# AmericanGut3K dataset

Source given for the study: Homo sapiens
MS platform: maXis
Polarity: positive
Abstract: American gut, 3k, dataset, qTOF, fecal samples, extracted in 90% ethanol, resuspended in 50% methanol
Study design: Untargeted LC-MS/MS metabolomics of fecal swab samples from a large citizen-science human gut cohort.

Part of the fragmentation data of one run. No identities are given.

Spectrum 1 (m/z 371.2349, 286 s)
114.0902=844 129.0570=537 154.9503=844 161.1171=767 177.1298=818 195.1780=511 222.9114=614 235.1760=921 247.9268=767 255.9758=563 266.9668=844 286.9686=818 295.1078=690 300.1135=537 312.1973=767 315.1884=690 316.8278=640 327.9972=537 329.1966=921 333.9176=640 348.7277=1151 349.0038=1254 352.2898=690 353.0034=946 355.1436=588 359.0066=1329 362.0652=690 371.2376=10000

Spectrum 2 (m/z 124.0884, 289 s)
81.0732=403 83.0590=604 99.9503=537 113.9535=649 115.9612=693 124.0858=10000

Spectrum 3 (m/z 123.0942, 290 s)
78.0340=1666 79.0518=2174 99.9488=2971 113.9632=10000 115.9858=1740 123.0944=9854

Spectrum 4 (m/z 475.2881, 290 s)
82.9428=610 123.1171=678 160.9944=542 174.9883=1119 199.0574=881 251.9214=576 278.1946=746 315.0411=678 320.9706=983 323.0972=542 334.1482=610 350.8845=576 352.8554=847 356.2891=712 358.0913=576 364.0557=916 382.0089=779 387.1608=678 393.2199=779 395.9513=610 410.9635=712 417.8843=712 429.2873=1458 441.0217=576 444.1015=746 463.9807=779 473.2882=610 475.2883=10000

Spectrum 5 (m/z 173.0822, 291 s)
107.9518=1010 130.0615=1075 131.9279=1042 132.0049=814 148.9768=977 149.9401=1597 150.0107=1108 150.0793=521 173.0798=10000

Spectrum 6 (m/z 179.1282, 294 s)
119.0510=3023 150.0216=1358 150.1136=1851 168.9091=1110 170.1027=1974 177.0195=2159 179.1253=10000

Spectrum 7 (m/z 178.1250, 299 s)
88.9805=433 91.0525=847 107.0825=320 119.0498=3635 134.0151=396 138.1069=414 166.0996=791 169.0106=490 172.9475=508 178.1220=10000

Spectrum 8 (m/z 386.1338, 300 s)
99.9875=1502 115.9578=1445 118.0476=1388 122.0326=1214 157.9622=1272 162.1102=1850 197.0872=1445 197.1665=1561 229.1088=10000 230.1174=5721 231.1303=3237 232.1400=1388 245.1091=1388 247.9920=1907 271.9402=2254 277.2307=1388 285.1754=1676 292.9545=1676 293.1451=1445 296.2588=1329 309.9848=1502 320.1476=1619 342.9403=1272 351.1964=1272 353.0278=1907 357.9879=1735 370.0410=1676 371.2249=1272

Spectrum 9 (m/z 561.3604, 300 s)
87.1006=887 101.0479=856 117.0921=703 152.9942=642 158.9876=642 161.0528=978 168.0345=1223 176.9659=1530 192.2182=795 218.8714=856 259.1197=1009 311.1066=795 333.0564=917 346.8602=642 347.0185=642 349.9943=642 372.0936=734 402.9016=1193 407.2385=673 437.0211=917 443.0233=612 464.1516=826 465.1141=642 473.5090=1467 487.1007=612 528.9976=887 543.2458=703 561.3609=10000

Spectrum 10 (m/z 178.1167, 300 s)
91.0594=2199 105.0683=2899 118.9220=2299 119.0486=10000 150.0696=2600 154.9413=3301 157.1490=1999 160.9583=2100 167.0203=3301

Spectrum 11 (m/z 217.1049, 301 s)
133.9266=718 134.9395=505 141.9942=718 158.9163=984 159.0030=612 163.0903=558 175.0578=718 175.9318=771 186.0368=585 191.9568=665 195.0258=532 202.0808=1091 203.1097=825 217.1024=10000

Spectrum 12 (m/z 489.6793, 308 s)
184.1122=765 212.1074=815 213.1115=174 268.0965=5083 269.0998=1143 270.1009=150 280.0647=862 281.0681=182 286.1047=191 298.0750=1500 299.0782=274 305.0797=250 314.0865=768 316.0855=1760 317.0898=231 319.0975=643 328.1016=2161 329.1038=219 333.1132=2527 334.0963=1254 335.1013=224 342.1177=5518 343.1197=743 344.1168=179 370.0966=218 378.0856=140 388.1073=610 489.6788=10000

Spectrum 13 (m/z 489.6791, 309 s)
184.1118=646 212.1075=623 268.0968=4578 269.1009=753 280.0655=503 281.0677=127 286.1073=124 298.0751=1118 299.0782=135 305.0817=192 314.0870=701 316.0861=1470 317.0890=265 319.0975=586 328.1027=1755 329.1033=145 333.1144=2119 333.3358=115 334.0977=1068 335.1028=213 342.0691=149 342.1181=4998 343.1205=637 344.1170=114 360.0760=222 370.0976=198 388.1079=493 489.6792=10000

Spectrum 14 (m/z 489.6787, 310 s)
184.1124=975 212.1067=983 213.1112=206 268.0969=5625 269.1003=1000 270.0787=148 280.0647=961 281.0679=154 288.0918=147 298.0755=1432 299.0783=235 305.0836=235 314.0861=827 316.0857=1890 317.0890=316 319.0976=737 328.1028=2322 329.1053=255 333.1134=2712 334.0971=1426 335.1024=270 342.1179=6274 343.1205=527 360.0757=149 370.0955=253 378.0883=159 388.1067=638 489.6797=10000

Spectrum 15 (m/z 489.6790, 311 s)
184.1124=1026 212.1070=1044 213.1117=207 268.0972=5952 269.1008=1345 280.0654=826 286.1085=262 298.0755=1843 299.0785=331 305.0820=302 314.0868=876 316.0854=1990 317.0873=340 319.0990=779 328.1022=2581 329.1053=192 333.1132=2861 334.0981=1517 335.1033=275 342.1185=6851 343.1205=820 344.1152=179 360.0751=171 370.0963=256 378.0862=175 388.1069=717 389.1103=166 489.6793=10000

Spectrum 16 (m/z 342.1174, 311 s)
123.1181=195 184.1124=1975 185.1151=551 212.1078=1442 213.1167=384 242.1167=445 260.0333=206 268.0972=10000 269.0418=211 269.1021=1642 270.0783=278 270.1037=423 280.0617=428 286.1078=746 295.2062=195 298.0751=1296 299.0748=479 305.0838=200 314.0807=556 316.0888=1331 319.1026=384 325.2636=239 328.1010=946 332.0670=312 333.1128=1642 334.0938=646 340.0831=211 342.1160=6987

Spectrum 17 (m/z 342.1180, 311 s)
95.0192=433 184.1129=541 212.1066=2598 213.1127=566 222.0429=341 268.0973=10000 269.1028=1741 270.1027=516 286.1037=358 298.0744=649 305.0853=491 314.0829=1523 316.0823=649 319.1016=416 325.2567=816 327.0887=500 328.0355=325 328.1052=1748 332.0613=383 332.7704=341 333.1125=2856 333.8011=358 334.0972=807 334.8310=341 339.3087=366 340.0408=366 340.1283=558 342.1163=7510

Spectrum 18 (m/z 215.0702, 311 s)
113.9667=1708 114.0535=772 121.9426=1586 129.9895=691 131.9769=813 149.9373=1870 151.0742=854 164.0549=894 173.0720=1057 181.0432=2479 183.1054=732 184.1099=8823 185.1180=894 201.0536=1219 204.0639=2073 206.0689=3416 212.1062=5161 213.1083=854 215.0699=10000

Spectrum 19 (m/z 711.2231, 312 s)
184.1150=496 268.1017=981 276.0887=552 280.0641=395 292.0670=406 297.0349=428 298.0726=2367 314.1372=372 316.0880=2559 318.0877=541 333.1211=417 334.0941=1589 335.0996=406 336.1245=2469 337.1176=631 360.0727=474 378.0962=406 388.0722=485 397.3358=428 398.0897=7314 399.0910=1669 402.0764=383 404.0359=710 416.0505=507 416.1026=7837 417.1051=2131 418.1107=485 711.2261=10000

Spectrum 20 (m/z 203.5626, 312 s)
92.0610=7568 121.0158=5947 133.9881=5405 135.0819=10000 145.9716=4324 156.1765=5137 158.0099=7295 175.0763=6484 177.9767=5674 184.1121=5674 194.0436=5947

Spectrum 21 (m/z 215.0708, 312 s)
131.9264=1147 131.9735=500 143.1146=1530 152.0616=559 165.8980=912 174.9570=559 184.1112=3765 200.0370=1912 200.0973=1147 203.8391=529 204.0601=1736 206.0689=1617 212.1051=4324 213.0587=735 215.0726=10000

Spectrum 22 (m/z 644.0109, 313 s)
141.1592=185 143.0450=145 183.1062=179 184.1119=213 235.1579=145 268.0975=3213 269.0993=616 286.0970=185 308.0566=145 314.1386=2205 315.1293=291 315.1601=162 316.1524=162 328.1088=190 334.0934=168 334.2923=145 335.2422=179 336.1208=10000 342.1175=481 343.1456=145 361.7220=157 489.5574=145 489.6734=756 490.1793=302 536.9782=151 600.9896=207 615.0128=162 644.0098=576

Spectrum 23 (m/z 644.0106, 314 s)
123.0422=192 155.0141=211 178.9639=260 198.0544=269 227.0230=221 254.1481=327 258.0816=211 268.0952=2913 269.0953=663 270.0902=202 273.1043=240 308.0958=211 308.6644=288 314.1351=1654 315.1462=442 333.1174=346 335.1098=260 336.1211=10000 337.1171=375 343.2848=279 518.0634=211 551.3681=250 555.0190=298 566.0076=202 572.0289=221 593.9953=279 607.3134=269 644.0019=961

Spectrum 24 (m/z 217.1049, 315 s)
80.9458=592 102.9993=592 118.9222=493 140.9980=848 151.9762=473 169.0915=848 184.1154=335 188.1071=690 190.1236=533 192.0938=473 194.9848=612 203.0825=631 204.0643=2881 206.0601=533 206.2252=395 212.1088=1282 213.0776=395 215.0702=5918 217.1031=10000

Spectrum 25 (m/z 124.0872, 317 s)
82.0647=657 124.0865=10000

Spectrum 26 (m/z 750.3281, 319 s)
220.1040=515 245.0037=944 285.8378=923 297.9374=622 308.9332=515 309.0999=708 313.2713=515 332.8727=687 334.1010=1180 336.1202=10000 337.0703=493 337.1247=3132 337.8508=472 342.0940=751 386.9313=580 387.0045=751 437.1940=2576 438.1632=923 488.9878=622 499.1502=515 602.0009=601 641.8990=515 645.1172=944 688.9445=580 699.0920=751 710.4003=665 720.5914=515 747.2716=751

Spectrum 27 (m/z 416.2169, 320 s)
83.0499=913 95.0460=477 102.0692=353 119.0844=10000 120.0885=1183 135.0830=1432 143.0143=540 145.0470=498 150.0231=415 231.9353=623 250.8677=394 264.1314=519 295.9460=415 298.0966=374 355.0747=643 372.1279=415 377.1194=581 383.0388=560 388.8660=457 396.2609=498 414.1620=353

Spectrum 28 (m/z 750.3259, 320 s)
133.9692=360 307.0800=379 308.0893=398 317.1069=322 333.2009=928 336.1200=10000 337.1170=379 338.1253=1080 363.0858=454 391.6505=511 409.0355=568 426.0988=606 432.9771=341 437.1928=2216 445.2286=568 474.9369=663 488.2222=379 524.1150=360 537.0482=511 567.2759=435 574.0886=493 590.1066=435 597.0367=379 613.9734=303 622.0451=303 708.0010=398 709.0342=341

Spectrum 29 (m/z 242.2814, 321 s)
183.0020=906 193.0416=872 194.9718=638 197.1534=604 212.1097=1006 225.0068=839 242.2823=10000

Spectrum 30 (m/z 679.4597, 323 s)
103.9800=265 149.0222=313 247.0843=229 267.1239=325 276.0402=313 331.1420=253 336.1246=1119 373.1840=229 377.2989=265 429.0381=193 430.1526=457 495.1591=229 552.3022=373 557.1021=253 622.8643=301 628.3008=265 656.9819=337 675.4810=229 677.4408=373 679.4647=10000

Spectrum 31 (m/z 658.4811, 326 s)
101.0959=802 117.0923=9282 118.0961=630 133.9622=974 142.0760=544 175.1349=10000 176.1420=659 186.1221=974 220.9893=630 233.1766=5073 234.1772=831 268.0880=1031 277.0887=1003 282.1331=888 291.2095=2092 293.0321=888 327.1103=630 331.9476=802 349.2632=659 367.2710=602 368.2656=745 383.1552=630 407.3110=1604 428.2687=831 600.4315=745 618.9471=717 635.0691=573 656.2477=717

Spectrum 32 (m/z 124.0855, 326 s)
84.9480=584 124.0870=10000

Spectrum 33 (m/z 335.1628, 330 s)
159.1116=5000 207.1097=5000 224.8813=4038 250.2517=7308 298.0215=3846 306.1343=5385 308.0764=5000 309.0902=4423 329.1676=4038 333.1484=4231 333.1875=8269 333.2408=3654 335.1595=10000

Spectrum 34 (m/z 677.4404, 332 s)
117.0870=675 161.1019=798 182.0369=736 195.1095=736 213.9505=736 220.0174=859 269.8791=644 269.9466=736 289.7930=951 321.2266=859 337.0995=644 337.8693=706 366.0672=767 369.0269=798 369.2806=828 371.1671=1533 386.1956=675 468.1012=706 490.6645=1166 503.3214=675 580.9470=981 611.7621=920 617.6677=1013 636.9921=951 639.0807=736 656.9894=889 673.4188=767 677.4446=10000

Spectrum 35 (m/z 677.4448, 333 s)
105.0588=1033 159.0112=737 235.1321=679 236.1174=944 253.0449=737 281.1359=620 334.1608=679 336.1217=885 371.1747=561 371.9833=885 447.8463=1151 505.1991=472 527.9492=708 528.8789=737 598.0796=708 611.8456=590 612.2485=649 620.1861=620 653.0195=531 657.9739=856 663.0142=472 677.4408=10000

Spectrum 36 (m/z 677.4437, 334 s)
168.1135=831 219.1088=1096 274.0665=997 327.0083=598 331.8345=598 338.1409=831 341.0019=731 353.1975=864 377.0273=698 388.2377=764 411.1166=1096 427.9041=764 440.7119=1063 452.1695=764 458.2400=1063 491.3479=598 556.9266=731 562.9457=698 572.9848=698 592.9858=964 611.3745=665 617.9802=864 635.8917=1295 657.4753=797 669.9093=797 673.8704=631 674.5047=1229 677.4469=10000

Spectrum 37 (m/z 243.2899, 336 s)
97.0997=3442 105.9375=4753 149.9878=4260 155.0988=3278 175.0209=3605 183.8566=4260 187.2254=5736 193.0497=3605 214.1365=3771 215.1799=3771 225.1364=4260 243.2906=10000

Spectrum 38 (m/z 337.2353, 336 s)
83.0666=282 99.0810=179 126.0570=154 137.0562=128 139.0322=205 165.0345=147 166.0895=141 172.1408=122 179.0938=166 211.0390=199 232.1882=173 251.1697=192 261.1275=166 263.1652=199 271.8695=314 275.1602=122 279.2747=128 284.0347=141 292.0099=275 309.0947=134 318.2442=122 319.2305=141 319.2552=160 333.1410=134 334.2641=269 335.1636=211 335.2195=506 337.2336=10000

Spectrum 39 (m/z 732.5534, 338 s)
156.0401=4153 168.0628=2769 173.0939=3076 178.9139=3538 189.0228=5078 223.9846=3076 264.9115=3538 336.0800=2615 336.1161=2461 357.1381=3076 372.1646=3384 385.2263=2769 485.0183=2769 503.0803=4460 512.0129=2769 527.0715=4460 630.1497=2769 642.0394=3999 643.8240=3691 661.4407=2769 668.0353=4768 697.9445=5078 699.0530=3076 715.5173=2769 715.5594=3076 730.3336=3538 732.5444=10000

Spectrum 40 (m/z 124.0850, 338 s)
99.9467=511 107.0601=1432 124.0859=10000

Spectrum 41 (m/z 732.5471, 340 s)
117.0918=6484 128.0837=2837 161.0046=2230 175.1301=4189 189.9810=1081 233.1745=3311 238.9594=1487 249.8820=1351 251.0711=1351 291.2172=2905 297.2188=1959 331.2012=1487 333.1679=1351 359.0058=1757 361.1433=1689 467.0597=1351 549.9017=2162 575.9136=1216 590.0626=1351 602.1628=2162 647.0082=1216 692.9937=1149 711.9560=1149 717.3921=1418 717.4893=1418 717.5325=1418 720.0550=1689 732.5381=10000

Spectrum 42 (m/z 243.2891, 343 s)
83.0607=3334 85.1025=6073 129.0726=2977 157.0255=2739 159.0068=2619 177.9528=3215 188.0825=3215 191.1391=4167 198.1054=2977 198.1459=5119 199.0951=2262 243.2878=10000

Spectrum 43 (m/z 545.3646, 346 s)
155.9727=958 157.1282=767 232.9578=703 237.1134=703 302.9476=767 323.9070=927 351.0637=927 361.8447=575 362.0891=895 365.2474=671 368.2115=511 369.0657=1054 381.2661=575 407.1093=1022 425.1293=671 457.1424=703 461.2701=607 461.4009=511 466.7127=1022 483.0225=703 486.1711=511 489.2264=607 497.0249=543 523.9796=799 526.3026=735 542.3889=671 543.2652=639 545.3695=10000

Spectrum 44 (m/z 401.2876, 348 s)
99.9880=393 101.0759=993 111.1157=601 157.0279=554 161.9621=577 165.0878=670 167.1104=646 183.0007=508 249.0728=623 260.9486=577 269.9648=670 287.9088=693 297.1446=646 317.9749=416 325.9876=439 327.2173=439 335.7631=623 354.8438=716 355.9988=601 359.8165=554 366.9977=1432 368.9949=831 376.9988=2842 377.9944=439 387.0075=623 393.8020=531 399.2645=970 401.2865=10000

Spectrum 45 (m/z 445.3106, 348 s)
85.1010=796 153.0414=1177 164.9308=796 247.0702=1038 256.0468=623 268.8998=1038 281.1074=588 287.2166=554 313.1399=554 341.2442=1038 365.2465=761 403.1264=761 416.8703=588 419.1834=657 431.0797=657 443.2964=623 445.3158=10000

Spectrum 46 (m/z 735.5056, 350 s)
191.9206=5457 201.0062=10000 239.9700=8791 259.2087=5152 283.0303=6670 295.2271=5761 380.9380=4852 395.1758=7274 414.0624=5457 456.0620=7274 468.2908=8487 599.1340=7578 626.9584=6670 644.0223=8487 648.8222=8487 673.1222=5761 695.0444=6365 707.4008=6974 713.1978=6061

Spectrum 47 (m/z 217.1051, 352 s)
124.0899=660 143.0690=762 194.9808=635 200.0288=457 217.1049=10000

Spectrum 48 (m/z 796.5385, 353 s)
103.0491=620 115.9620=867 154.0793=774 183.0364=620 240.9535=774 271.8918=681 290.7271=1424 309.1969=1022 326.8588=743 333.9097=712 344.8868=588 345.1735=588 379.9811=1332 389.0216=743 449.1797=867 478.9398=650 488.0445=681 523.2578=774 565.1956=1239 607.3165=991 608.2706=1332 668.0198=712 687.3918=712 729.4843=1022 763.9968=774 771.3090=898 793.5143=1177 796.5409=10000

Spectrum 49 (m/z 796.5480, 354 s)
86.0897=418 131.0715=401 145.0935=568 154.9473=618 189.0502=384 191.9608=367 217.1427=317 228.1408=501 325.1937=384 373.0503=317 374.8216=718 403.2330=334 421.2241=334 449.3030=367 482.3340=451 483.2407=418 505.3435=384 532.2042=367 541.3267=601 545.3821=367 577.6359=367 586.8470=334 708.1526=384 739.5049=317 739.5798=401 792.5954=568 794.5745=418 796.5536=10000

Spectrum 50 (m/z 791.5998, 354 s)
117.0914=7563 175.1386=3954 292.2274=2093 337.2253=3025 349.2607=2442 353.1694=3838 397.2346=2442 399.2651=4070 405.1687=1861 441.1709=2210 459.1658=3722 475.3092=2558 484.3663=3722 484.9250=3141 509.0132=4187 519.8970=2558 523.3773=2093 537.0474=2558 591.3725=2210 664.1502=2326 669.8792=1861 750.0493=3606 773.5639=3141 774.5491=1977 787.4104=1977 788.3472=2326 789.2903=2558 791.5882=10000

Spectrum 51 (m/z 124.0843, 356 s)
84.0624=580 107.0567=400 113.9623=360 124.0872=10000
